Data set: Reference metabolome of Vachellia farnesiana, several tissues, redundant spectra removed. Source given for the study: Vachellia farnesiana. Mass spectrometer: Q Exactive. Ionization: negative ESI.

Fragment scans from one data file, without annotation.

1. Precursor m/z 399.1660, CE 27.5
(59.0125,999)
(71.0125,447)
(72.9918,52)
(85.0282,107)
(89.0231,452)
(101.0232,301)
(113.0232,179)
(119.0338,221)
(175.1119,349)
(399.1658,578)

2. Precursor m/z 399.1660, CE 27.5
(59.0125,999)
(111.0076,61)
(135.0442,54)
(173.0448,45)
(191.0555,160)

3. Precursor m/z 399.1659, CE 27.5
(57.0332,71)
(59.0125,999)
(69.9267,104)
(71.0125,483)
(85.0283,139)
(87.0073,45)
(89.0232,420)
(101.0231,273)
(113.0231,209)
(119.0337,214)
(175.1120,487)
(195.1380,56)
(239.1279,93)
(399.1655,512)

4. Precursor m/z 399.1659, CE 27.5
(59.0125,598)
(71.0125,617)
(73.0282,206)
(83.0125,128)
(85.0282,307)
(89.0232,297)
(99.0077,114)
(101.0233,621)
(113.0233,293)
(119.0339,137)
(175.1120,999)
(193.1226,842)
(355.1759,450)
(399.1659,447)

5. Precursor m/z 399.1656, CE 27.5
(59.0125,236)
(71.0125,164)
(85.0282,90)
(89.0232,121)
(93.0333,46)
(96.9589,160)
(101.0233,80)
(113.0232,50)
(159.0802,41)
(173.0450,40)
(175.1120,999)
(176.1153,70)
(191.0554,171)
(193.1228,60)

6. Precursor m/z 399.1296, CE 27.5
(59.0125,574)
(71.0125,479)
(85.0282,259)
(89.0232,275)
(91.0540,96)
(101.0232,319)
(113.0233,288)
(135.0441,165)
(161.0447,143)
(175.1120,999)
(191.0552,129)
(219.1019,164)
(251.1134,485)
(281.0876,200)

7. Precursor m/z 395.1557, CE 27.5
(57.0332,999)
(59.0125,847)
(71.0125,162)
(73.0282,68)
(85.0282,111)
(99.0440,812)
(101.0232,335)
(113.0234,81)
(125.0234,232)
(161.0444,66)
(173.0449,43)
(191.0559,61)
(251.1134,285)

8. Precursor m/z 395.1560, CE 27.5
(57.0332,977)
(59.0125,999)
(71.0125,277)
(73.0281,89)
(85.0285,143)
(93.0334,84)
(96.9592,56)
(99.0440,804)
(101.0231,373)
(113.0234,139)
(125.0233,229)
(161.0446,79)
(191.0557,92)
(251.1131,336)

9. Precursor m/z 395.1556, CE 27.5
(57.0332,999)
(59.0125,978)
(71.0125,254)
(73.0282,89)
(83.0128,58)
(85.0282,132)
(99.0439,892)
(101.0231,440)
(113.0232,123)
(125.0233,366)
(161.0446,166)
(251.1133,643)
(293.1242,148)
(395.1548,87)

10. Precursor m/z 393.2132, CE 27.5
(59.0125,999)
(71.0125,87)
(89.0231,109)
(101.0232,51)
(113.0231,41)

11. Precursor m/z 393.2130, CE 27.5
(59.0125,999)
(71.0126,101)
(85.0283,83)
(93.0334,82)
(96.9589,46)
(101.0233,62)
(113.0232,55)
(173.0446,64)
(191.0554,256)
(220.0612,114)
(333.1920,76)
(351.2028,73)

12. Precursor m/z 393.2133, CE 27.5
(59.0125,999)
(71.0125,78)
(85.0283,56)
(93.0334,73)
(96.9589,129)
(97.0646,56)
(135.0440,62)
(173.0446,107)
(191.0553,161)
(209.1177,744)
(210.1210,50)
(227.1287,48)

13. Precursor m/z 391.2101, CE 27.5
(59.0125,371)
(133.0284,140)
(165.1281,73)
(197.1172,88)
(217.0023,177)
(219.1001,122)
(248.1018,62)
(291.1966,470)
(309.2070,687)
(313.1783,211)
(331.1885,999)
(332.1933,135)
(345.1709,71)
(391.2123,294)

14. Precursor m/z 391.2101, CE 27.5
(59.0125,430)
(111.0804,181)
(147.1169,61)
(165.1280,63)
(169.1226,68)
(197.1176,680)
(215.1044,88)
(217.0024,271)
(233.1155,999)
(251.1140,86)
(291.1969,112)
(293.1244,201)
(309.2071,487)
(391.2061,99)

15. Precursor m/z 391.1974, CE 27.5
(59.0125,999)
(223.1335,55)

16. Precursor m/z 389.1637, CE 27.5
(79.9561,121)
(96.9589,999)
(389.1635,410)

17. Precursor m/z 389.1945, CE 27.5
(59.0125,586)
(83.0126,122)
(97.0647,116)
(125.0962,172)
(163.1118,211)
(191.1431,154)
(209.1177,713)
(231.1000,485)
(245.1907,349)
(289.1808,999)
(291.1968,227)
(307.1916,486)
(329.1752,156)
(389.1972,233)

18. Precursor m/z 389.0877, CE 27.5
(59.0125,999)
(71.0127,263)
(119.0492,367)
(134.0363,282)
(137.0236,306)
(147.0441,610)
(162.0312,482)
(163.0389,485)
(192.0423,427)
(253.0872,692)
(267.1025,332)
(285.1246,382)
(287.1493,499)
(389.0903,267)

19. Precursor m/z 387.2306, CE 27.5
(59.0125,999)
(71.0126,216)
(73.0284,113)
(89.0231,270)
(101.0235,260)
(161.0453,154)
(165.2139,129)
(245.2610,141)
(255.0293,139)
(315.1428,136)
(369.6767,133)

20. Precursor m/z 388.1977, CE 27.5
(59.0125,207)
(74.0234,999)
(116.0342,408)
(118.0500,71)
(134.0364,56)
(160.0607,47)
(227.1283,64)
(344.1712,190)
(388.1974,506)

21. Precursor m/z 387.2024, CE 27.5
(59.0125,999)
(71.0125,839)
(72.9918,87)
(73.0282,124)
(85.0282,271)
(89.0231,682)
(96.9589,110)
(101.0231,553)
(113.0232,290)
(119.0339,313)
(152.0830,97)
(161.0446,173)
(207.0503,211)
(387.2024,568)

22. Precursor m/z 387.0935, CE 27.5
(59.0125,175)
(71.0125,186)
(72.9918,44)
(75.0075,100)
(85.0282,116)
(89.0231,75)
(93.0333,466)
(96.9589,65)
(99.0076,71)
(113.0232,144)
(137.0234,999)
(249.0612,278)
(267.0725,49)
(387.0927,589)

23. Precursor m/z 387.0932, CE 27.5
(85.0282,309)
(93.0332,219)
(108.0206,88)
(119.0491,116)
(123.0440,278)
(133.0284,206)
(135.0439,165)
(151.0390,402)
(163.0392,155)
(173.0445,263)
(177.0190,91)
(179.0341,157)
(191.0553,999)
(195.0292,110)

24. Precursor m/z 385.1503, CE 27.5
(59.0125,999)
(71.0126,83)
(96.9589,56)
(121.0648,176)
(161.0961,47)
(179.1070,107)
(203.1072,81)
(221.1176,42)
(223.0976,60)

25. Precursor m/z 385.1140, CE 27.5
(59.0125,65)
(71.0125,76)
(85.0282,92)
(113.0233,91)
(121.0284,999)
(122.0318,47)
(249.0614,49)
(263.0771,302)
(267.0721,139)
(385.1138,220)

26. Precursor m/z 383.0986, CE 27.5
(59.0125,999)
(93.0334,51)
(137.0234,102)

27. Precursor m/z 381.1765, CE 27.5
(59.0125,999)
(177.0185,194)
(279.1454,40)

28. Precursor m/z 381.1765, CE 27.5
(59.0125,999)

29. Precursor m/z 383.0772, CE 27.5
(59.0125,73)
(121.0284,999)
(191.0341,72)
(225.0554,75)
(295.0609,116)
(311.0924,149)
(313.0719,199)
(339.0876,162)
(383.0768,239)

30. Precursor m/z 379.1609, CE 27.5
(59.0125,999)
(71.0125,121)
(89.0230,79)
(96.9589,45)
(101.0236,68)
(119.0339,57)
(135.0440,71)
(319.1397,310)

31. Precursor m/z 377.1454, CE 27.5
(59.0125,348)
(71.0125,396)
(72.9917,91)
(75.0074,351)
(85.0282,403)
(87.0074,152)
(89.0231,137)
(95.0126,109)
(99.0076,201)
(113.0233,574)
(127.0754,479)
(249.0613,478)
(267.0720,998)
(377.1447,999)

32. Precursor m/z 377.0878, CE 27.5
(59.0125,997)
(71.0126,589)
(93.0335,707)
(96.9587,607)
(119.0491,860)
(121.0286,426)
(137.0234,999)
(162.0311,424)
(163.0391,579)
(191.0559,433)
(237.0918,701)
(255.1020,481)
(327.0870,477)
(377.0883,603)

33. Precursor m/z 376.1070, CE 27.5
(79.9561,207)
(96.9589,999)
(305.0697,110)
(376.1035,60)

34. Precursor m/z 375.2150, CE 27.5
(59.0125,327)
(95.0490,328)
(99.9247,46)
(195.1385,110)
(217.0025,143)
(223.1332,77)
(246.1235,118)
(275.2019,61)
(278.1135,816)
(279.1174,49)
(293.2123,999)
(294.2155,82)
(315.1942,177)
(338.1220,122)

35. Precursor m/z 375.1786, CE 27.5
(59.0125,145)
(71.0125,103)
(174.9916,41)
(192.1147,85)
(217.0023,170)
(220.1462,417)
(221.1540,999)
(222.1575,91)
(236.1049,928)
(237.1085,74)
(293.1758,431)
(294.1791,52)
(318.0956,74)
(375.1772,105)

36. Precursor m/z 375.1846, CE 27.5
(63.9611,228)
(72.9918,181)
(73.9818,50)
(117.9719,164)
(135.9825,999)
(375.1847,60)

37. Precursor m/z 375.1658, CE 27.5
(59.0125,817)
(71.0125,541)
(73.0283,128)
(83.0125,114)
(85.0283,226)
(89.0231,321)
(101.0232,444)
(113.0234,189)
(119.0339,148)
(145.0285,109)
(212.0827,121)
(255.0884,511)
(357.1551,341)
(375.1659,999)

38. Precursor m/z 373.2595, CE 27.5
(59.0126,16)
(96.9590,13)
(97.0645,11)
(121.1012,17)
(139.1118,15)
(157.1224,19)
(169.1227,15)
(185.1173,41)
(215.1282,106)
(325.2390,16)
(343.2487,85)
(355.2477,28)
(371.2440,15)
(373.2592,999)

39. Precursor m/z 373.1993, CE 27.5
(59.0125,128)
(165.1275,217)
(244.1078,41)
(247.2061,112)
(273.1856,65)
(291.1965,999)
(292.2000,113)
(313.1783,143)
(373.1992,123)

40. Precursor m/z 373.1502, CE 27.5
(59.0125,103)
(67.0175,43)
(93.0333,270)
(111.0441,47)
(132.0444,216)
(137.0233,51)
(152.0707,61)
(155.0340,50)
(155.1068,237)
(164.0709,53)
(173.0447,999)
(199.0968,157)
(297.1242,62)
(373.1499,95)

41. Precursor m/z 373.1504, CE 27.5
(59.0125,67)
(73.0282,41)
(93.0333,47)
(111.0440,41)
(137.0962,80)
(155.1068,999)
(156.1103,55)
(166.0500,41)
(173.0447,151)
(199.0969,710)
(373.1501,225)

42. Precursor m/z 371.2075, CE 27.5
(57.0332,90)
(59.0125,503)
(71.0125,999)
(73.0282,322)
(83.0126,157)
(85.0283,488)
(89.0232,194)
(99.0076,155)
(101.0232,821)
(113.0233,407)
(159.0293,90)
(161.0447,464)
(209.1544,109)
(371.2062,439)

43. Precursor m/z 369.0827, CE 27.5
(85.0281,148)
(87.0076,160)
(93.0334,736)
(96.9591,210)
(108.0205,93)
(109.0283,129)
(111.0440,104)
(123.0441,318)
(133.0287,140)
(151.0394,228)
(173.0448,396)
(191.0555,999)
(195.0291,164)
(369.0803,260)

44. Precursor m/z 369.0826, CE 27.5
(67.0176,69)
(85.0282,136)
(87.0075,157)
(93.0333,711)
(109.0284,96)
(111.0439,105)
(123.0441,320)
(133.0284,156)
(151.0390,344)
(173.0447,706)
(177.0184,103)
(191.0554,999)
(195.0291,255)
(369.0822,240)

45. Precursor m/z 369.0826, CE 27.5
(85.0282,471)
(87.0075,172)
(93.0333,583)
(96.9588,131)
(119.0490,134)
(123.0441,289)
(133.0283,145)
(151.0392,234)
(173.0446,391)
(191.0193,216)
(191.0553,999)
(195.0293,177)
(223.0452,181)
(369.0810,267)

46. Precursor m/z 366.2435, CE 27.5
(59.0125,29)
(146.0602,47)
(148.0758,455)
(149.0790,26)
(366.2434,999)

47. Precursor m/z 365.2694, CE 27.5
(59.0125,70)
(85.0645,34)
(157.9283,7)
(199.1333,13)
(201.0252,12)
(261.1850,14)
(279.1964,163)
(280.2001,15)
(283.2637,16)
(347.2583,70)
(348.2630,10)
(365.2693,999)

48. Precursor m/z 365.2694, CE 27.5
(59.0125,71)
(165.1277,27)
(199.1332,304)
(200.1352,18)
(347.2585,42)
(365.2692,999)

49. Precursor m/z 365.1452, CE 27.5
(59.0125,236)
(71.0125,171)
(72.9918,44)
(75.0074,127)
(85.0282,173)
(87.0073,59)
(95.0127,47)
(96.9589,123)
(99.0074,82)
(113.0233,187)
(115.0753,999)
(249.0613,149)
(365.1450,709)

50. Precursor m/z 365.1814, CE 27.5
(57.0332,207)
(59.0125,999)
(71.0125,491)
(72.9917,74)
(73.0283,105)
(85.0282,209)
(89.0231,357)
(99.0438,120)
(101.0232,458)
(101.0596,365)
(113.0232,244)
(119.0339,153)
(347.1719,110)
(365.1818,923)

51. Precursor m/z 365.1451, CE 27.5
(59.0125,205)
(71.0125,157)
(75.0075,154)
(85.0282,147)
(87.0076,69)
(89.0232,41)
(99.0075,83)
(113.0233,211)
(115.0753,999)
(161.0712,61)
(189.0661,67)
(249.0615,195)
(305.1145,94)
(365.1453,657)

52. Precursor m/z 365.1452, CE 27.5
(57.0332,999)
(59.0125,988)
(70.0807,137)
(71.0125,230)
(73.0281,89)
(85.0282,96)
(89.0231,79)
(96.9590,70)
(99.0440,710)
(101.0232,390)
(113.0232,132)
(125.0235,197)
(161.0445,82)
(221.1022,314)

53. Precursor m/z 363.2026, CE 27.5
(59.0125,999)
(96.9588,52)
(209.1172,56)
(229.1442,112)

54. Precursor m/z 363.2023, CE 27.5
(59.0125,999)
(91.0388,41)
(96.9589,42)
(155.1068,237)
(199.0969,170)
(229.1437,166)

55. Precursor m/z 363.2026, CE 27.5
(59.0125,999)
(74.9897,62)
(229.1442,98)

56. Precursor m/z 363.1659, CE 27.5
(59.0125,999)

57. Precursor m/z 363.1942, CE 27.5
(59.0124,329)
(70.0256,241)
(71.0124,60)
(119.0855,165)
(125.0960,125)
(171.1016,91)
(201.1133,313)
(213.1123,259)
(289.1791,66)
(327.2173,999)
(328.2205,90)
(348.1888,60)

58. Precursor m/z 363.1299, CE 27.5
(59.0125,167)
(71.0126,149)
(85.0283,172)
(87.0076,68)
(89.0232,50)
(96.9589,584)
(99.0440,999)
(101.0231,52)
(113.0232,149)
(138.0553,49)
(257.1294,102)
(263.0769,62)
(267.0718,133)
(363.1279,293)

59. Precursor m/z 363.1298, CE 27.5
(59.0125,431)
(71.0125,467)
(75.0074,403)
(85.0282,537)
(87.0074,202)
(89.0231,121)
(95.0126,124)
(96.9588,133)
(99.0076,187)
(113.0233,591)
(113.0596,743)
(249.0614,578)
(267.0719,999)
(363.1303,876)

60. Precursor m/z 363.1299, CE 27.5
(59.0125,491)
(71.0125,414)
(75.0075,210)
(85.0282,362)
(87.0075,151)
(89.0231,154)
(96.9589,378)
(99.0076,115)
(101.0231,90)
(113.0233,500)
(113.0597,260)
(249.0613,137)
(267.0721,999)
(363.1268,423)

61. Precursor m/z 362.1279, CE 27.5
(96.9589,999)
(362.1282,320)

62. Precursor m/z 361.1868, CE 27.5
(59.0125,999)
(96.9589,150)
(209.1178,885)
(210.1212,54)
(231.1061,53)
(361.1858,63)

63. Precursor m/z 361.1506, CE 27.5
(59.0124,48)
(73.0281,47)
(87.0438,63)
(101.0232,63)
(137.0961,175)
(155.1068,999)
(156.1100,53)
(199.0968,601)
(241.1078,134)
(301.1291,41)

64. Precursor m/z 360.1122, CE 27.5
(96.9589,999)
(360.1120,181)

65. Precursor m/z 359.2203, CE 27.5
(59.0125,228)
(277.2170,999)
(278.2209,95)
(359.2209,144)

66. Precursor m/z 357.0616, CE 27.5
(121.0284,999)
(181.0651,68)
(225.0552,64)
(313.0718,78)
(357.0615,296)

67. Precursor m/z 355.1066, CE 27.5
(59.0125,42)
(79.9560,110)
(85.0284,61)
(96.9589,999)
(98.9549,45)
(122.9747,61)
(355.1065,79)

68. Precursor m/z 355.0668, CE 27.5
(57.0333,165)
(59.0125,97)
(71.0126,72)
(85.0282,999)
(111.0079,43)
(129.0184,75)
(147.0289,85)
(191.0191,230)
(209.0297,332)

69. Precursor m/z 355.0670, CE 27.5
(57.0332,81)
(59.0124,41)
(71.0124,57)
(85.0282,951)
(129.0182,89)
(147.0292,131)
(191.0190,439)
(209.0296,999)
(210.0328,44)

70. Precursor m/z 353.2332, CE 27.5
(57.0332,160)
(59.0125,95)
(71.0125,57)
(85.0282,82)
(87.0439,971)
(135.0443,70)
(137.0962,343)
(155.1068,110)
(161.0235,69)
(169.1224,89)
(173.0450,59)
(179.0342,59)
(191.0552,166)
(353.2331,999)

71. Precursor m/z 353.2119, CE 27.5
(163.1118,925)
(164.1152,55)
(177.0912,712)
(178.0947,39)
(353.2118,999)

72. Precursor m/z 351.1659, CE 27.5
(59.0125,999)

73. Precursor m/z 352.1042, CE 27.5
(59.0125,640)
(71.0126,265)
(73.0281,309)
(87.0074,154)
(93.0333,202)
(101.0230,206)
(146.0238,617)
(147.0317,475)
(160.0394,661)
(173.0447,260)
(191.0554,999)
(207.0504,349)
(264.1242,281)
(352.1040,612)

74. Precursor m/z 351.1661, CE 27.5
(59.0125,999)
(96.9588,51)

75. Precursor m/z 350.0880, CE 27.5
(144.0445,999)

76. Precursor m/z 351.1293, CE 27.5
(59.0125,226)
(71.0125,206)
(75.0074,209)
(85.0282,259)
(87.0074,79)
(89.0231,70)
(95.0128,71)
(99.0077,115)
(101.0596,999)
(113.0233,334)
(133.0285,363)
(173.0447,76)
(177.0185,128)
(351.1293,853)

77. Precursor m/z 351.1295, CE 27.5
(59.0125,157)
(71.0125,136)
(75.0074,156)
(85.0282,156)
(87.0074,74)
(99.0076,81)
(101.0596,999)
(113.0232,147)
(249.0612,125)
(351.1293,486)

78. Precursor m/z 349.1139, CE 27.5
(59.0125,440)
(71.0126,548)
(72.9917,156)
(75.0075,449)
(85.0282,460)
(87.0073,201)
(89.0230,125)
(95.0127,101)
(99.0074,297)
(99.0439,999)
(113.0233,682)
(249.0610,555)
(267.0723,783)
(349.1137,974)

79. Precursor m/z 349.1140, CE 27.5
(59.0125,192)
(71.0126,211)
(72.9917,55)
(75.0074,215)
(85.0283,195)
(87.0074,78)
(89.0231,56)
(95.0126,50)
(99.0077,101)
(99.0440,999)
(113.0234,249)
(249.0613,250)
(267.0725,71)
(349.1136,638)

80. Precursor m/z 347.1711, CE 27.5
(59.0125,492)
(71.0125,348)
(73.0283,40)
(83.0126,40)
(85.0282,109)
(89.0232,185)
(96.9588,124)
(101.0232,225)
(113.0231,115)
(119.0339,105)
(167.1065,87)
(185.1179,53)
(229.1442,34)
(347.1708,999)

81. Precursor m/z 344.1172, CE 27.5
(96.9589,999)
(344.1172,271)

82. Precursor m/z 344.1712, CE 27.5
(59.0125,144)
(74.0234,999)
(96.9589,136)
(116.0342,419)
(227.1288,66)
(284.1122,42)
(284.1501,59)
(326.1603,70)
(344.1711,639)

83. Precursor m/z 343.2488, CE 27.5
(59.0125,39)
(69.0331,15)
(99.0803,85)
(121.1010,17)
(125.0963,19)
(137.0960,18)
(171.1019,200)
(193.1228,131)
(211.1335,28)
(225.1492,215)
(226.1525,14)
(243.1599,69)
(293.2125,19)
(343.2487,999)

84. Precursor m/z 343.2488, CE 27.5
(59.0125,34)
(121.1012,108)
(127.1117,29)
(171.1018,687)
(343.2487,999)

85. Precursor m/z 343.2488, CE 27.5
(59.0125,37)
(69.0331,13)
(83.0490,12)
(99.0803,62)
(121.1011,35)
(125.0960,22)
(137.0961,12)
(171.1018,271)
(193.1227,107)
(211.1331,24)
(225.1490,135)
(243.1597,48)
(293.2113,24)
(343.2487,999)

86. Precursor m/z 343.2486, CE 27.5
(59.0125,91)
(69.0332,17)
(96.9588,65)
(99.0803,117)
(125.0960,24)
(171.1020,65)
(193.1226,177)
(211.1330,34)
(225.1491,231)
(243.1599,83)
(293.2139,22)
(311.2223,16)
(325.2387,23)
(343.2487,999)

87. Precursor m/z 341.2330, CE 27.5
(59.0125,39)
(69.0332,30)
(71.0124,17)
(83.0490,20)
(84.0203,45)
(97.0646,124)
(99.0438,17)
(125.0961,20)
(171.1018,118)
(193.1226,175)
(211.1333,36)
(225.1491,252)
(243.1598,112)
(341.2329,999)

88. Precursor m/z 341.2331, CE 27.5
(59.0126,47)
(69.0333,25)
(71.0126,25)
(83.0489,16)
(84.0203,18)
(89.0233,22)
(97.0647,122)
(125.0962,15)
(171.1019,62)
(193.1228,144)
(211.1332,45)
(225.1491,221)
(243.1599,108)
(341.2330,999)

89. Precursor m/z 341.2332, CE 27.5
(59.0125,385)
(71.0125,317)
(89.0231,373)
(101.0232,170)
(113.0234,121)
(119.0339,135)
(151.1120,57)
(179.0554,143)
(213.1130,43)
(247.2061,58)
(291.1966,999)
(292.1995,106)
(309.2068,413)
(341.2331,759)

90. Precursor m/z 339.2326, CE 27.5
(163.1119,999)
(164.1152,57)
(339.2325,563)

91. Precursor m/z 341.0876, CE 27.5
(59.0125,59)
(135.0441,849)
(179.0341,999)
(341.0861,111)
